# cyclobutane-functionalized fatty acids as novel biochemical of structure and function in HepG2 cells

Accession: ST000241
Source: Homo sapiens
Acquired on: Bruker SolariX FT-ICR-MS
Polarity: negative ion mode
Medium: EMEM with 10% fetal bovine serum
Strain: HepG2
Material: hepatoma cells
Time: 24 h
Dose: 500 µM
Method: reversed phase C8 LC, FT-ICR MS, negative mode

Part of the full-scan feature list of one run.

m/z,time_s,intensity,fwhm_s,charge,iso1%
742.523,2199,8.1e4,12,-,-
830.591,2200,1.1e5,7,-,-
793.516,2202,1.3e5,30,-,-
276.875,2203,9.2e4,207,-,-
748.552,2205,8.9e4,6,-,-
898.554,2207,9.2e4,10,-,-
776.508,2207,7.7e4,5,-,-
742.524,2212,9.4e4,7,-,-
794.550,2212,8.6e4,13,-,-
258.858,2214,5.5e4,8,-,-
776.508,2215,8.8e4,4,-,-
830.591,2216,1.1e5,79,-,-
858.603,2223,1.0e5,23,-,-
883.602,2224,1.1e5,10,-,-
751.515,2228,1.4e5,30,-,-
858.588,2228,1.3e5,12,-,-
671.069,2229,8.7e4,7,-,-
258.858,2234,5.7e4,7,-,-
844.511,2238,1.3e5,7,-,-
804.545,2238,9.4e4,12,-,-
742.522,2239,1.2e5,9,-,-
459.196,2241,8.4e4,11,-,-
650.235,2247,6.0e4,6,-,-
258.858,2248,6.4e4,12,-,-
858.590,2249,1.0e5,5,-,-
844.508,2250,1.0e5,5,-,-
768.537,2251,1.3e5,13,-,-
793.515,2259,1.2e5,42,-,-
858.590,2260,1.4e5,24,-,-
833.580,2260,8.3e4,9,-,-
751.515,2263,1.1e5,20,-,-
804.547,2267,9.0e4,4,-,-
1422.891,2269,9.8e4,7,-,-
776.508,2272,8.9e4,7,-,-
742.523,2281,9.7e4,16,-,-
258.858,2284,5.6e4,12,-,-
1395.870,2286,9.7e4,14,-,-
751.515,2286,9.6e4,6,-,-
830.591,2291,1.1e5,13,-,-
858.588,2293,1.3e5,35,-,-
766.521,2297,1.2e5,9,-,-
898.554,2298,1.1e5,41,-,-
794.552,2300,1.3e5,8,-,-
858.602,2301,8.6e4,13,-,-
774.511,2303,1.1e5,10,-,-
883.601,2304,9.5e4,5,-,-
806.572,2305,1.2e5,29,-,-
793.515,2306,1.3e5,40,-,-
276.875,2312,1.1e5,543,-,-
751.515,2313,1.0e5,19,-,-
847.560,2318,1.3e5,48,-,-
1421.885,2321,1.3e5,34,1,96
793.516,2322,1.1e5,17,-,-
858.602,2322,9.5e4,17,-,-
830.591,2323,1.0e5,13,-,-
794.552,2323,8.1e4,13,-,-
844.510,2329,1.2e5,24,-,-
459.196,2332,8.2e4,4,-,-
858.588,2334,8.2e4,5,-,-
751.515,2335,1.1e5,29,-,-
258.858,2337,5.4e4,8,-,-
858.601,2339,1.1e5,8,-,-
804.544,2340,9.0e4,12,-,-
814.540,2341,7.2e4,4,-,-
793.515,2347,1.0e5,17,-,-
748.551,2348,7.9e4,8,-,-
768.537,2352,1.0e5,13,-,-
870.523,2352,7.4e4,10,-,-
459.197,2353,1.1e5,17,-,-
649.930,2355,9.1e4,6,-,-
742.523,2356,7.0e4,5,-,-
858.588,2357,1.1e5,18,-,-
748.552,2357,7.9e4,5,-,-
883.602,2358,1.0e5,13,-,-
858.655,2360,9.7e4,13,-,-
766.521,2366,9.2e4,13,-,-
844.510,2370,1.2e5,65,-,-
858.604,2371,9.5e4,17,-,-
882.599,2373,1.3e5,16,-,-
1396.871,2377,1.3e5,6,-,-
858.589,2377,1.0e5,15,-,-
459.196,2378,9.5e4,13,-,-
768.537,2378,7.4e4,5,-,-
882.599,2381,1.3e5,9,-,-
899.558,2385,8.8e4,13,-,-
751.514,2391,1.1e5,9,-,-
794.551,2391,8.1e4,10,-,-
793.514,2391,7.8e4,8,-,-
870.523,2392,1.1e5,9,-,-
459.197,2393,1.2e5,13,-,-
924.567,2395,7.4e4,7,-,-
858.588,2396,1.1e5,10,-,-
742.524,2396,8.5e4,8,-,-
804.546,2399,8.9e4,8,-,-
830.591,2400,1.3e5,127,-,-
882.600,2403,1.0e5,9,-,-
650.568,2403,6.1e4,7,-,-
1369.859,2404,1.1e5,5,-,-
768.538,2404,8.9e4,9,-,-
858.602,2406,1.1e5,15,-,-
742.523,2406,8.9e4,13,-,-
751.514,2408,1.1e5,25,-,-
778.532,2409,1.3e5,114,-,-
1449.914,2411,1.2e5,7,-,-
807.575,2411,7.3e4,8,-,-
649.595,2413,6.6e4,8,-,-
858.589,2415,1.1e5,6,-,-
844.510,2417,1.1e5,15,-,-
258.858,2417,5.6e4,9,-,-
882.599,2421,1.0e5,17,-,-
1397.885,2422,1.2e5,11,-,-
804.544,2434,8.5e4,6,-,-
793.517,2439,1.1e5,6,-,-
844.511,2441,1.3e5,14,-,-
751.516,2444,1.0e5,14,-,-
1425.905,2446,1.2e5,14,-,-
793.516,2448,9.0e4,6,-,-
855.572,2450,7.9e4,13,-,-
1451.918,2451,1.1e5,13,-,-
804.545,2454,1.1e5,8,-,-
766.521,2461,9.8e4,12,-,-
858.598,2465,1.1e5,13,-,-
768.536,2466,1.1e5,15,-,-
793.514,2468,8.7e4,16,-,-
1372.879,2474,1.2e5,7,-,-
751.515,2477,8.7e4,30,-,-
794.551,2478,8.8e4,17,-,-
459.197,2478,5.7e4,5,-,-
882.598,2479,1.2e5,47,-,-
844.510,2479,1.3e5,38,-,-
878.567,2479,8.5e4,14,-,-
981.099,2481,1.1e5,10,-,-
778.532,2482,1.3e5,30,-,-
747.549,2482,1.2e5,39,-,-
858.592,2482,1.1e5,10,-,-
858.656,2487,9.9e4,11,-,-
804.546,2487,8.8e4,12,-,-
899.557,2488,9.3e4,4,-,-
855.571,2488,8.7e4,8,-,-
858.601,2492,1.3e5,29,-,-
793.515,2494,9.1e4,9,-,-
981.101,2497,1.1e5,13,-,-
848.563,2497,8.6e4,4,-,-
807.574,2498,8.6e4,9,-,-
899.558,2500,1.1e5,7,-,-
830.591,2503,1.2e5,97,-,-
882.599,2503,8.8e4,8,-,-
1373.880,2505,1.0e5,11,-,-
459.196,2505,8.0e4,11,-,-
844.510,2510,1.1e5,12,-,-
768.537,2514,1.0e5,7,-,-
751.515,2515,8.8e4,11,-,-
778.532,2516,1.3e5,10,-,-
882.599,2518,9.3e4,6,-,-
899.557,2520,9.7e4,6,-,-
1373.879,2521,1.0e5,4,-,-
858.602,2523,1.0e5,12,-,-
855.572,2524,9.4e4,7,-,-
882.598,2525,1.2e5,33,-,-
924.568,2526,6.3e4,8,-,-
804.547,2529,9.5e4,4,-,-
766.522,2530,8.4e4,6,-,-
794.551,2532,8.8e4,11,-,-
858.603,2535,1.2e5,8,-,-
804.545,2539,8.2e4,6,-,-
858.587,2543,1.2e5,12,-,-
747.549,2544,1.2e5,27,-,-
844.510,2549,1.0e5,13,-,-
778.533,2551,1.2e5,31,-,-
858.656,2552,6.7e4,6,-,-
747.549,2555,9.2e4,14,-,-
794.551,2556,9.8e4,13,-,-
848.563,2557,1.1e5,8,-,-
768.538,2558,1.1e5,10,-,-
1399.893,2562,1.4e5,13,-,-
778.533,2565,1.0e5,16,-,-
844.510,2567,1.3e5,6,-,-
751.515,2570,7.4e4,9,-,-
766.521,2575,1.3e5,6,-,-
981.101,2577,1.2e5,15,-,-
747.549,2577,8.8e4,20,-,-
858.653,2579,8.2e4,6,-,-
855.572,2586,1.3e5,4,-,-
1399.897,2586,9.7e4,4,-,-
883.601,2590,8.6e4,9,-,-
742.522,2592,9.6e4,24,-,-
459.197,2597,8.4e4,41,-,-
1397.889,2598,1.4e5,26,1,107
882.599,2598,1.3e5,39,-,-
1424.906,2598,9.1e4,8,-,-
804.545,2599,1.4e5,14,-,-
858.602,2600,1.0e5,10,-,-
751.515,2603,1.1e5,23,-,-
870.526,2603,1.0e5,9,-,-
778.532,2604,1.2e5,17,-,-
742.523,2607,1.1e5,7,-,-
855.572,2607,9.4e4,7,-,-
844.510,2609,1.2e5,14,-,-
747.549,2609,8.9e4,6,-,-
981.100,2610,1.1e5,11,-,-
